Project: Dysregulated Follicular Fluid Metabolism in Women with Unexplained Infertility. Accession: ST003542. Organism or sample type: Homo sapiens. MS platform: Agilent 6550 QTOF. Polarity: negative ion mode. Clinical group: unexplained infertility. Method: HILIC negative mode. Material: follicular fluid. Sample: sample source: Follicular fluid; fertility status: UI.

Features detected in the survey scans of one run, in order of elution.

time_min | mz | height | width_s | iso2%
16.95 | 805.0184 | 1.3e3 | 20 | -
16.95 | 801.0230 | 1.3e3 | 24 | -
16.95 | 708.5837 | 1.3e3 | 45 | -
16.95 | 789.0225 | 1.2e3 | 27 | -
16.95 | 737.0160 | 1.2e3 | 31 | -
16.95 | 727.0162 | 1.2e3 | 14 | -
16.95 | 753.0188 | 1.2e3 | 24 | -
16.95 | 735.0156 | 1.2e3 | 34 | -
16.95 | 741.0223 | 1.1e3 | 15 | -
16.95 | 761.0170 | 1.1e3 | 20 | -
16.95 | 755.0143 | 1.1e3 | 30 | -
16.95 | 715.0177 | 1.1e3 | 6 | -
16.95 | 687.0141 | 1.1e3 | 17 | -
16.95 | 723.0159 | 1.1e3 | 24 | -
16.95 | 767.0156 | 1.1e3 | 23 | -
16.95 | 773.0212 | 1.1e3 | 27 | -
16.95 | 703.0157 | 1.0e3 | 29 | -
16.95 | 502.2033 | 1.0e3 | 48 | -
16.95 | 725.0177 | 1.0e3 | 29 | -
16.95 | 749.0178 | 1.0e3 | 33 | -
16.95 | 697.0187 | 1.0e3 | 25 | -
16.95 | 717.0112 | 9.9e2 | 11 | -
16.95 | 671.0172 | 9.3e2 | 11 | -
16.95 | 619.0078 | 8.3e2 | 14 | -
16.95 | 589.0098 | 7.5e2 | 7 | -
16.95 | 976.0467 | 7.4e2 | 11 | -
16.97 | 887.0334 | 1.7e3 | 18 | -
16.97 | 879.0311 | 1.7e3 | 15 | -
16.97 | 949.0439 | 1.7e3 | 24 | -
16.97 | 933.0385 | 1.7e3 | 18 | -
16.97 | 885.0345 | 1.6e3 | 24 | -
16.97 | 851.0268 | 1.6e3 | 6 | -
16.97 | 861.0286 | 1.6e3 | 16 | 105
16.97 | 883.0297 | 1.6e3 | 21 | -
16.97 | 905.0384 | 1.5e3 | 18 | -
16.97 | 907.0425 | 1.5e3 | 18 | -
16.97 | 819.0236 | 1.4e3 | 27 | -
16.97 | 839.0226 | 1.4e3 | 23 | -
16.97 | 811.0244 | 1.4e3 | 21 | -
16.97 | 829.0232 | 1.4e3 | 17 | -
16.97 | 867.0364 | 1.3e3 | 26 | -
16.97 | 635.0379 | 1.3e3 | 51 | -
16.97 | 815.0225 | 1.3e3 | 34 | -
16.97 | 825.0209 | 1.3e3 | 29 | -
16.97 | 765.0144 | 1.3e3 | 11 | -
16.97 | 787.0187 | 1.2e3 | 29 | -
16.97 | 795.0282 | 1.2e3 | 23 | -
16.97 | 719.0128 | 1.2e3 | 24 | -
16.97 | 743.0189 | 1.2e3 | 21 | -
16.97 | 781.0243 | 1.2e3 | 33 | -
16.97 | 759.0182 | 1.2e3 | 33 | -
16.97 | 763.0191 | 1.1e3 | 11 | -
16.97 | 695.0132 | 1.1e3 | 38 | -
16.97 | 679.0045 | 1.0e3 | 13 | -
16.97 | 699.0154 | 9.9e2 | 10 | -
16.97 | 707.0083 | 9.5e2 | 31 | -
16.97 | 647.0143 | 9.4e2 | 23 | -
16.97 | 653.0072 | 9.3e2 | 17 | -
16.97 | 685.0134 | 9.3e2 | 17 | -
16.97 | 705.0141 | 9.2e2 | 17 | -
16.97 | 673.0161 | 8.2e2 | 29 | -
16.97 | 601.0051 | 7.8e2 | 19 | -
16.97 | 488.1590 | 7.8e2 | 111 | -
16.97 | 603.0014 | 6.9e2 | 16 | -
16.97 | 725.0805 | 6.3e2 | 68 | -
16.99 | 875.0279 | 1.7e3 | 21 | -
16.99 | 837.0210 | 1.5e3 | 20 | -
16.99 | 917.0321 | 1.5e3 | 17 | -
16.99 | 867.0221 | 1.4e3 | 17 | -
16.99 | 849.0303 | 1.4e3 | 24 | -
16.99 | 751.0194 | 1.2e3 | 24 | -
16.99 | 779.0185 | 1.2e3 | 23 | -
16.99 | 677.0143 | 1.1e3 | 23 | -
16.99 | 757.0174 | 1.1e3 | 37 | -
16.99 | 711.0168 | 1.1e3 | 29 | -
16.99 | 701.0132 | 1.1e3 | 18 | -
16.99 | 691.0120 | 9.7e2 | 10 | -
16.99 | 667.0118 | 9.4e2 | 11 | -
16.99 | 655.0095 | 9.1e2 | 21 | -
16.99 | 940.0471 | 8.7e2 | 11 | -
16.99 | 972.0425 | 8.6e2 | 8 | -
16.99 | 643.0168 | 8.5e2 | 17 | -
16.99 | 627.0161 | 7.6e2 | 11 | -
17.00 | 729.0213 | 9.5e2 | 18 | -
17.00 | 637.0180 | 9.3e2 | 19 | -
17.00 | 681.0108 | 9.2e2 | 11 | -
17.00 | 665.0116 | 9.1e2 | 19 | -
17.00 | 649.0066 | 8.5e2 | 18 | -
17.00 | 870.0345 | 8.5e2 | 28 | -
17.00 | 675.0115 | 8.4e2 | 21 | -
17.00 | 419.1187 | 8.4e2 | 65 | -
17.00 | 436.5664 | 7.7e2 | 37 | -
17.00 | 611.0158 | 7.6e2 | 18 | -
17.00 | 567.0095 | 7.2e2 | 16 | -
17.04 | 430.1323 | 1.4e3 | 287 | -
17.04 | 441.2465 | 1.4e3 | 41 | -
17.04 | 480.9657 | 1.0e3 | 16 | -
17.04 | 245.0929 | 1.0e3 | 99 | -
17.04 | 351.0907 | 8.0e2 | 21 | -
17.04 | 516.0477 | 7.4e2 | 12 | -
